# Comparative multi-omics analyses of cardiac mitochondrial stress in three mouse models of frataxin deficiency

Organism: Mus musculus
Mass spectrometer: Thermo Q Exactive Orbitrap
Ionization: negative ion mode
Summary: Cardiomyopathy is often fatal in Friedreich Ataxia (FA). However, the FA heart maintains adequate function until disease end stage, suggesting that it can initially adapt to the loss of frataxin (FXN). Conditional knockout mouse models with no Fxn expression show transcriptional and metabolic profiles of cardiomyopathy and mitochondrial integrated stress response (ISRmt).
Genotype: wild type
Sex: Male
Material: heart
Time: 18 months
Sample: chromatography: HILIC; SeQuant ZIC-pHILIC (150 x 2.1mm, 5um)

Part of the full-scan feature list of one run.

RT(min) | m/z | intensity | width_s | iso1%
1.38 | 128.040 | 1.7e4 | 25 | -
1.38 | 80.975 | 1.6e4 | 81 | -
1.38 | 171.077 | 1.4e4 | 33 | -
1.40 | 119.025 | 1.9e4 | 12 | -
1.40 | 187.072 | 1.8e4 | 32 | -
1.40 | 113.027 | 1.7e4 | 60 | -
1.40 | 110.044 | 1.6e4 | 37 | -
1.40 | 173.035 | 1.6e4 | 24 | -
1.40 | 187.051 | 1.6e4 | 33 | -
1.40 | 76.012 | 1.5e4 | 12 | -
1.42 | 112.987 | 3.4e4 | 75 | -
1.42 | 177.048 | 2.3e4 | 29 | -
1.42 | 181.014 | 1.3e4 | 12 | -
1.42 | 218.046 | 1.3e4 | 22 | -
1.44 | 109.000 | 4.4e4 | 18 | -
1.44 | 121.041 | 4.2e4 | 7 | -
1.44 | 149.946 | 3.7e4 | 77 | -
1.44 | 119.976 | 2.0e4 | 11 | -
1.44 | 145.999 | 1.6e4 | 46 | -
1.44 | 189.040 | 1.4e4 | 26 | -
1.44 | 151.021 | 1.4e4 | 45 | -
1.47 | 125.900 | 2.7e4 | 7 | -
1.47 | 199.061 | 1.7e4 | 14 | -
1.47 | 209.045 | 1.6e4 | 45 | -
1.47 | 177.055 | 1.4e4 | 29 | -
1.55 | 121.041 | 3.5e4 | 5 | -
1.55 | 119.025 | 1.5e4 | 8 | -
1.55 | 164.046 | 1.5e4 | 20 | -
1.55 | 107.008 | 1.4e4 | 14 | -
1.55 | 80.975 | 1.4e4 | 9 | -
1.58 | 183.077 | 1.9e4 | 41 | -
1.58 | 121.031 | 1.5e4 | 7 | -
1.58 | 346.055 | 1.4e4 | 14 | -
1.60 | 109.009 | 1.8e4 | 30 | -
1.62 | 121.041 | 4.1e4 | 12 | -
1.62 | 112.048 | 2.0e4 | 22 | -
1.62 | 154.034 | 1.6e4 | 67 | -
1.62 | 148.999 | 1.5e4 | 41 | -
1.64 | 109.000 | 4.4e4 | 35 | -
1.64 | 125.900 | 2.6e4 | 17 | -
1.64 | 84.009 | 1.4e4 | 12 | -
1.66 | 118.969 | 2.2e4 | 66 | -
1.66 | 74.962 | 1.5e4 | 60 | -
1.66 | 145.025 | 1.3e4 | 9 | -
1.69 | 156.049 | 1.3e4 | 16 | -
1.69 | 225.040 | 1.3e4 | 20 | -
1.73 | 100.012 | 1.6e4 | 37 | -
1.75 | 149.989 | 7.8e4 | 17 | -
1.75 | 205.062 | 1.4e4 | 20 | -
1.75 | 117.075 | 1.4e4 | 54 | -
1.80 | 130.060 | 2.1e4 | 101 | -
1.80 | 151.008 | 1.7e4 | 22 | -
1.80 | 166.993 | 1.4e4 | 28 | -
1.82 | 155.002 | 1.4e5 | 228 | -
1.82 | 695.311 | 6.6e4 | 8 | 34
1.82 | 223.028 | 6.3e4 | 25 | -
1.82 | 174.019 | 1.7e4 | 29 | -
1.84 | 169.834 | 8.0e4 | 19 | -
1.84 | 167.837 | 7.8e4 | 18 | -
1.84 | 240.059 | 4.1e4 | 24 | -
1.84 | 171.831 | 3.6e4 | 19 | -
1.84 | 166.040 | 3.1e4 | 15 | -
1.84 | 241.056 | 3.0e4 | 21 | -
1.84 | 132.868 | 2.9e4 | 14 | -
1.84 | 525.111 | 2.2e4 | 8 | -
1.84 | 168.836 | 2.0e4 | 16 | -
1.86 | 403.306 | 1.2e5 | 13 | 21
1.86 | 393.278 | 8.9e4 | 11 | 36
1.86 | 481.034 | 5.4e4 | 10 | -
1.86 | 182.930 | 3.8e4 | 14 | -
1.86 | 121.041 | 3.4e4 | 9 | -
1.86 | 297.047 | 2.6e4 | 19 | -
1.86 | 194.906 | 2.4e4 | 21 | -
1.86 | 225.062 | 2.2e4 | 9 | -
1.86 | 235.046 | 1.7e4 | 45 | -
1.86 | 160.999 | 1.6e4 | 42 | -
1.86 | 170.010 | 1.5e4 | 36 | -
1.88 | 461.099 | 1.0e5 | 11 | -
1.88 | 599.401 | 6.0e4 | 11 | -
1.88 | 410.221 | 4.7e4 | 9 | -
1.88 | 420.250 | 3.8e4 | 13 | -
1.88 | 315.075 | 2.7e4 | 15 | -
1.88 | 321.210 | 2.5e4 | 10 | -
1.88 | 173.056 | 1.6e4 | 15 | -
1.88 | 167.071 | 1.5e4 | 13 | -
1.90 | 350.125 | 1.5e5 | 14 | 16
1.90 | 293.179 | 9.6e4 | 11 | -
1.90 | 412.966 | 8.6e4 | 10 | -
1.90 | 417.022 | 5.7e4 | 10 | -
1.90 | 437.240 | 3.8e4 | 11 | -
1.90 | 368.976 | 3.6e4 | 9 | -
1.90 | 375.275 | 2.7e4 | 9 | -
1.90 | 187.015 | 1.9e4 | 38 | -
1.90 | 91.022 | 1.9e4 | 9 | -
1.90 | 82.030 | 1.5e4 | 36 | -
1.92 | 541.359 | 1.5e5 | 14 | 32
1.92 | 401.027 | 4.6e4 | 9 | -
1.92 | 349.130 | 4.2e4 | 10 | -
1.92 | 314.078 | 3.2e4 | 18 | -
1.92 | 339.199 | 2.5e4 | 11 | -
1.92 | 239.067 | 1.6e4 | 44 | -
1.92 | 205.035 | 1.5e4 | 12 | -
1.94 | 640.399 | 1.2e5 | 9 | 38
1.94 | 353.010 | 6.3e4 | 10 | -
1.94 | 473.218 | 4.2e4 | 15 | -
1.94 | 347.151 | 3.9e4 | 11 | -
1.94 | 309.174 | 3.3e4 | 9 | -
1.94 | 305.140 | 2.2e4 | 9 | -
1.94 | 279.163 | 2.1e4 | 6 | -
1.94 | 137.967 | 2.0e4 | 19 | -
1.94 | 462.102 | 1.7e4 | 6 | -
1.96 | 323.106 | 8.7e4 | 14 | -
1.96 | 553.285 | 8.4e4 | 9 | 26
1.96 | 531.303 | 7.7e4 | 9 | -
1.96 | 327.233 | 5.8e4 | 12 | -
1.96 | 177.048 | 2.3e4 | 26 | -
1.96 | 162.982 | 2.1e4 | 103 | -
1.96 | 79.956 | 1.9e4 | 6 | -
1.98 | 333.074 | 7.9e4 | 7 | -
1.98 | 121.041 | 4.0e4 | 9 | -
1.98 | 96.959 | 2.9e4 | 10 | -
1.98 | 445.186 | 2.5e4 | 8 | -
1.98 | 125.900 | 2.5e4 | 35 | -
1.98 | 443.089 | 2.0e4 | 5 | -
2.01 | 279.127 | 9.8e4 | 9 | -
2.01 | 303.233 | 8.0e4 | 14 | 29
2.01 | 237.117 | 3.9e4 | 7 | -
2.01 | 445.199 | 2.8e4 | 10 | -
2.01 | 379.076 | 2.4e4 | 6 | -
2.03 | 109.001 | 4.1e4 | 16 | -
2.03 | 301.217 | 2.9e4 | 11 | -
2.05 | 249.153 | 1.6e5 | 10 | -
2.05 | 281.248 | 5.6e4 | 21 | -
2.05 | 279.233 | 5.4e4 | 15 | -
2.05 | 275.201 | 4.0e4 | 11 | -
2.05 | 253.217 | 4.0e4 | 27 | -
2.05 | 112.988 | 2.9e4 | 14 | -
2.05 | 116.043 | 1.8e4 | 6 | -
2.05 | 197.118 | 1.7e4 | 6 | -
2.05 | 138.028 | 1.5e4 | 10 | -
2.07 | 368.174 | 1.1e5 | 10 | 16
2.07 | 341.155 | 5.7e4 | 10 | -
2.07 | 343.152 | 2.3e4 | 6 | -
2.09 | 249.186 | 9.2e4 | 11 | 21
2.09 | 281.143 | 6.9e4 | 9 | -
2.09 | 367.233 | 6.0e4 | 9 | -
2.11 | 447.134 | 9.1e4 | 13 | -
2.11 | 146.987 | 7.5e4 | 8 | -
2.11 | 251.201 | 2.7e4 | 23 | -
2.11 | 293.212 | 2.4e4 | 14 | -
2.11 | 112.055 | 2.3e4 | 31 | -
2.11 | 177.048 | 2.3e4 | 8 | -
2.11 | 315.064 | 2.3e4 | 6 | -
2.11 | 157.025 | 2.3e4 | 199 | -
2.11 | 152.071 | 2.2e4 | 175 | -
2.11 | 184.984 | 1.9e4 | 5 | -
2.13 | 274.979 | 1.6e5 | 9 | -
2.13 | 239.129 | 1.3e5 | 9 | -
2.13 | 267.196 | 1.1e5 | 11 | 18
2.13 | 225.186 | 1.1e5 | 13 | 15
2.13 | 269.212 | 7.1e4 | 16 | -
2.13 | 247.170 | 6.9e4 | 11 | -
2.13 | 297.243 | 4.5e4 | 15 | -
2.13 | 121.041 | 3.4e4 | 6 | -
2.13 | 217.035 | 2.2e4 | 11 | -
2.13 | 112.048 | 2.0e4 | 51 | -
2.13 | 83.014 | 1.9e4 | 32 | -
2.13 | 192.103 | 1.9e4 | 190 | -
2.13 | 128.040 | 1.8e4 | 16 | -
2.13 | 132.868 | 1.5e4 | 8 | -
2.13 | 160.025 | 1.5e4 | 13 | -
2.15 | 241.090 | 5.2e4 | 9 | -
2.15 | 265.181 | 4.2e4 | 10 | -
2.15 | 294.982 | 2.6e4 | 5 | -
2.15 | 185.045 | 2.0e4 | 268 | -
2.15 | 160.061 | 1.9e4 | 27 | -
2.17 | 213.186 | 7.3e4 | 14 | -
2.17 | 233.046 | 3.8e4 | 8 | -
2.17 | 295.228 | 3.5e4 | 16 | -
2.17 | 112.987 | 3.2e4 | 36 | -
2.17 | 645.333 | 2.4e4 | 11 | -
2.19 | 243.196 | 6.0e4 | 11 | -
2.19 | 225.062 | 4.5e4 | 15 | -
2.19 | 221.154 | 3.8e4 | 11 | -
2.19 | 211.170 | 3.3e4 | 11 | -
2.19 | 136.051 | 1.7e4 | 50 | -
2.19 | 231.087 | 1.6e4 | 6 | -
2.19 | 128.018 | 1.6e4 | 17 | -
2.19 | 229.180 | 1.5e4 | 6 | -
2.22 | 257.176 | 1.6e5 | 13 | 13
2.22 | 149.988 | 8.2e4 | 66 | -
2.22 | 293.176 | 8.1e4 | 11 | -
2.22 | 237.149 | 5.9e4 | 16 | -
2.22 | 130.042 | 5.6e4 | 18 | -
2.22 | 558.333 | 2.9e4 | 18 | -
2.22 | 601.307 | 2.6e4 | 10 | -
2.22 | 689.359 | 2.2e4 | 9 | -
2.22 | 97.041 | 2.1e4 | 201 | -
2.22 | 150.004 | 2.0e4 | 10 | -
2.22 | 121.031 | 1.8e4 | 36 | -
2.22 | 198.077 | 1.7e4 | 9 | -
2.22 | 146.908 | 1.7e4 | 39 | -
2.22 | 106.041 | 1.6e4 | 9 | -
2.22 | 212.056 | 1.4e4 | 17 | -
2.24 | 121.041 | 3.9e4 | 5 | -
2.24 | 404.015 | 2.8e4 | 8 | -
2.24 | 271.228 | 2.6e4 | 17 | -
2.24 | 561.312 | 2.5e4 | 11 | -
2.24 | 309.171 | 2.2e4 | 9 | -
2.24 | 319.158 | 1.9e4 | 6 | -
2.24 | 163.061 | 1.6e4 | 15 | -
2.26 | 109.000 | 3.9e4 | 23 | -
2.26 | 274.112 | 3.4e4 | 8 | -
2.26 | 85.004 | 3.1e4 | 127 | -
2.26 | 517.286 | 2.9e4 | 11 | -
2.26 | 218.103 | 1.8e4 | 31 | -
2.26 | 157.014 | 1.5e4 | 84 | -
2.26 | 138.039 | 1.5e4 | 57 | -
2.28 | 578.346 | 3.3e4 | 20 | -
2.28 | 405.228 | 3.1e4 | 15 | -
2.28 | 401.040 | 2.4e4 | 6 | -
2.28 | 112.012 | 1.6e4 | 171 | -
2.28 | 137.010 | 1.5e4 | 10 | -
2.28 | 395.089 | 1.4e4 | 18 | -
2.30 | 185.154 | 7.2e4 | 14 | -
2.30 | 195.139 | 7.1e4 | 11 | -
2.30 | 177.047 | 2.3e4 | 49 | -
2.30 | 530.301 | 2.1e4 | 15 | -
2.30 | 110.044 | 1.8e4 | 68 | -
2.30 | 187.015 | 1.7e4 | 171 | -
2.30 | 171.831 | 1.6e4 | 14 | -
2.30 | 232.046 | 1.4e4 | 12 | -
2.32 | 209.118 | 6.5e4 | 10 | -
2.32 | 121.041 | 3.6e4 | 5 | -
2.32 | 473.260 | 3.3e4 | 10 | -
2.32 | 201.149 | 2.5e4 | 15 | -
2.32 | 102.028 | 1.5e4 | 14 | -
2.32 | 513.254 | 1.4e4 | 6 | -
2.34 | 255.010 | 1.2e5 | 9 | -
2.34 | 429.234 | 3.6e4 | 9 | -
2.34 | 313.238 | 2.6e4 | 14 | -
2.34 | 183.139 | 2.5e4 | 14 | -
2.34 | 277.976 | 2.4e4 | 6 | -
2.34 | 279.973 | 1.9e4 | 5 | -
2.36 | 132.038 | 1.8e4 | 32 | -
2.39 | 149.989 | 9.6e4 | 38 | -
2.39 | 555.349 | 5.8e4 | 19 | -
2.39 | 272.096 | 3.9e4 | 9 | -
2.39 | 126.970 | 2.6e4 | 142 | -
2.39 | 114.002 | 2.4e4 | 186 | -
2.39 | 109.034 | 1.9e4 | 194 | -
2.39 | 160.999 | 1.7e4 | 17 | -
2.39 | 480.309 | 1.5e4 | 9 | -
2.41 | 118.992 | 1.4e5 | 8 | -
2.41 | 311.223 | 2.8e4 | 19 | -
2.41 | 125.900 | 2.1e4 | 8 | -
2.41 | 385.208 | 2.0e4 | 6 | -
2.41 | 151.008 | 1.8e4 | 70 | -
2.41 | 303.037 | 1.6e4 | 31 | -
2.41 | 225.007 | 1.5e4 | 8 | -
2.41 | 183.077 | 1.5e4 | 22 | -
2.43 | 320.042 | 1.1e5 | 12 | -
2.43 | 223.037 | 2.5e4 | 8 | -
2.43 | 128.040 | 1.5e4 | 12 | -
2.43 | 131.054 | 1.4e4 | 13 | -
2.43 | 235.046 | 1.4e4 | 19 | -
2.43 | 119.976 | 1.3e4 | 6 | -
2.43 | 145.999 | 1.3e4 | 10 | -
2.45 | 211.134 | 8.8e4 | 10 | -
2.45 | 130.042 | 5.9e4 | 45 | -
2.45 | 169.123 | 4.6e4 | 12 | -
2.45 | 177.032 | 3.8e4 | 442 | -
2.45 | 253.144 | 3.0e4 | 19 | -
2.45 | 301.056 | 2.0e4 | 51 | -
2.45 | 215.129 | 2.0e4 | 13 | -
2.45 | 428.301 | 1.7e4 | 8 | -
2.45 | 211.097 | 1.5e4 | 10 | -
2.45 | 113.027 | 1.3e4 | 10 | -
2.47 | 185.118 | 1.0e5 | 10 | -
2.47 | 265.148 | 9.5e4 | 6 | -
2.47 | 121.041 | 3.6e4 | 9 | -
2.47 | 199.134 | 2.5e4 | 99 | -
2.47 | 260.096 | 1.7e4 | 8 | -
2.49 | 321.044 | 3.8e4 | 14 | -
2.49 | 145.041 | 2.0e4 | 176 | -
2.49 | 227.041 | 1.6e4 | 5 | -
2.49 | 231.087 | 1.4e4 | 27 | -
2.49 | 148.970 | 1.4e4 | 9 | -
2.49 | 155.082 | 1.3e4 | 10 | -
2.51 | 177.048 | 2.5e4 | 51 | -
2.51 | 112.055 | 1.9e4 | 32 | -
2.51 | 209.057 | 1.8e4 | 173 | -
2.51 | 128.040 | 1.6e4 | 13 | -
2.51 | 119.039 | 1.5e4 | 58 | -
2.54 | 144.045 | 1.0e5 | 10 | -
2.54 | 251.088 | 3.6e4 | 9 | -
2.54 | 166.062 | 1.4e4 | 26 | -
2.54 | 80.975 | 1.4e4 | 14 | -
2.56 | 173.118 | 5.4e4 | 12 | -
2.56 | 121.041 | 3.4e4 | 6 | -
2.56 | 125.900 | 2.0e4 | 8 | -
2.56 | 239.140 | 1.7e4 | 74 | -
2.56 | 177.905 | 1.5e4 | 26 | -
2.58 | 255.088 | 3.3e4 | 23 | -
2.58 | 315.196 | 1.7e4 | 9 | -
2.58 | 472.328 | 1.3e4 | 9 | -
2.60 | 183.102 | 3.3e4 | 10 | -
2.60 | 108.997 | 2.1e4 | 68 | -
2.60 | 198.041 | 1.9e4 | 150 | -
2.60 | 199.072 | 1.6e4 | 34 | -
2.60 | 125.007 | 1.3e4 | 12 | -
2.62 | 155.108 | 3.4e4 | 16 | -
2.62 | 195.030 | 2.3e4 | 13 | -
2.62 | 249.113 | 1.6e4 | 5 | -
2.62 | 167.020 | 1.6e4 | 8 | -
2.64 | 205.035 | 1.6e4 | 19 | -
2.64 | 212.056 | 1.6e4 | 22 | -
2.64 | 107.956 | 1.6e4 | 10 | -
2.64 | 102.028 | 1.4e4 | 30 | -
2.67 | 497.167 | 7.5e4 | 19 | 31
2.67 | 100.985 | 1.6e4 | 34 | -
2.67 | 118.030 | 1.5e4 | 16 | -
2.69 | 201.113 | 1.2e5 | 9 | -
2.69 | 244.065 | 3.0e4 | 8 | -
2.69 | 177.092 | 3.0e4 | 16 | -
2.69 | 125.900 | 1.9e4 | 14 | -
2.69 | 195.077 | 1.4e4 | 10 | -
2.71 | 249.077 | 4.4e4 | 21 | 26
2.71 | 150.004 | 1.7e4 | 38 | -
2.71 | 166.025 | 1.5e4 | 20 | -
2.73 | 121.041 | 3.4e4 | 12 | -
2.73 | 183.004 | 2.9e4 | 7 | -
2.73 | 288.091 | 2.6e4 | 8 | -
2.73 | 153.092 | 2.1e4 | 8 | -
2.73 | 112.056 | 1.8e4 | 10 | -
2.73 | 183.066 | 1.8e4 | 125 | -
2.73 | 170.011 | 1.5e4 | 19 | -
2.75 | 271.985 | 2.6e4 | 8 | -
2.75 | 374.254 | 2.5e4 | 10 | -
2.75 | 132.057 | 1.4e4 | 9 | -
2.75 | 243.196 | 1.4e4 | 16 | -
2.77 | 149.989 | 8.0e4 | 16 | -
2.77 | 109.000 | 4.1e4 | 41 | -
2.77 | 202.091 | 2.1e4 | 5 | -
2.77 | 231.160 | 2.0e4 | 7 | -
2.77 | 211.097 | 1.6e4 | 22 | -
2.77 | 239.067 | 1.4e4 | 26 | -
2.80 | 444.296 | 4.3e4 | 14 | -
2.80 | 149.977 | 2.0e4 | 32 | -
2.80 | 442.281 | 1.9e4 | 12 | -
2.82 | 242.007 | 5.7e4 | 8 | -
2.82 | 225.017 | 5.7e4 | 8 | -
2.82 | 216.985 | 3.3e4 | 7 | -
2.82 | 108.020 | 1.4e4 | 46 | -
2.82 | 395.089 | 1.4e4 | 14 | -
2.84 | 214.988 | 8.2e4 | 8 | -
2.84 | 149.001 | 2.9e4 | 5 | -
2.84 | 149.947 | 2.2e4 | 25 | -
2.84 | 148.023 | 1.6e4 | 73 | -
2.84 | 204.924 | 1.6e4 | 12 | -
2.86 | 121.041 | 3.5e4 | 9 | -
2.86 | 483.151 | 2.8e4 | 16 | -
2.88 | 236.096 | 2.8e4 | 5 | -
2.88 | 253.144 | 2.4e4 | 10 | -
2.88 | 202.014 | 1.7e4 | 9 | -
2.90 | 200.129 | 2.2e4 | 8 | -
2.90 | 256.101 | 1.6e4 | 9 | -
2.90 | 112.055 | 1.6e4 | 14 | -
2.90 | 183.077 | 1.4e4 | 37 | -
2.93 | 144.992 | 1.4e5 | 7 | -
2.93 | 149.989 | 7.6e4 | 7 | -
2.93 | 216.087 | 4.2e4 | 13 | -
2.93 | 247.072 | 4.0e4 | 10 | -
2.93 | 109.001 | 3.9e4 | 55 | -
2.93 | 115.023 | 1.9e4 | 113 | -
2.93 | 232.046 | 1.7e4 | 69 | -
2.93 | 218.103 | 1.4e4 | 65 | -
2.93 | 137.967 | 1.3e4 | 16 | -
2.95 | 234.064 | 7.4e4 | 9 | -
2.95 | 418.281 | 7.2e4 | 10 | 26
2.95 | 215.165 | 7.1e4 | 10 | -
2.95 | 169.087 | 6.6e4 | 9 | -
2.95 | 190.108 | 5.8e4 | 5 | -
2.95 | 213.149 | 5.7e4 | 9 | -
2.95 | 416.265 | 5.4e4 | 5 | -
2.95 | 229.144 | 3.9e4 | 8 | -
2.95 | 128.018 | 1.5e4 | 40 | -
2.95 | 235.046 | 1.5e4 | 24 | -
2.95 | 199.061 | 1.4e4 | 30 | -
2.97 | 185.028 | 7.3e4 | 8 | -
2.97 | 141.092 | 4.3e4 | 22 | -
2.97 | 220.119 | 3.1e4 | 10 | -
2.97 | 227.056 | 2.8e4 | 5 | -
2.97 | 354.134 | 2.5e4 | 7 | -
2.97 | 183.102 | 2.3e4 | 17 | -
2.97 | 199.097 | 2.3e4 | 89 | -
2.97 | 189.041 | 1.3e4 | 10 | -
2.99 | 187.134 | 1.2e5 | 8 | -
2.99 | 145.087 | 1.0e5 | 5 | -
2.99 | 390.250 | 7.7e4 | 8 | -
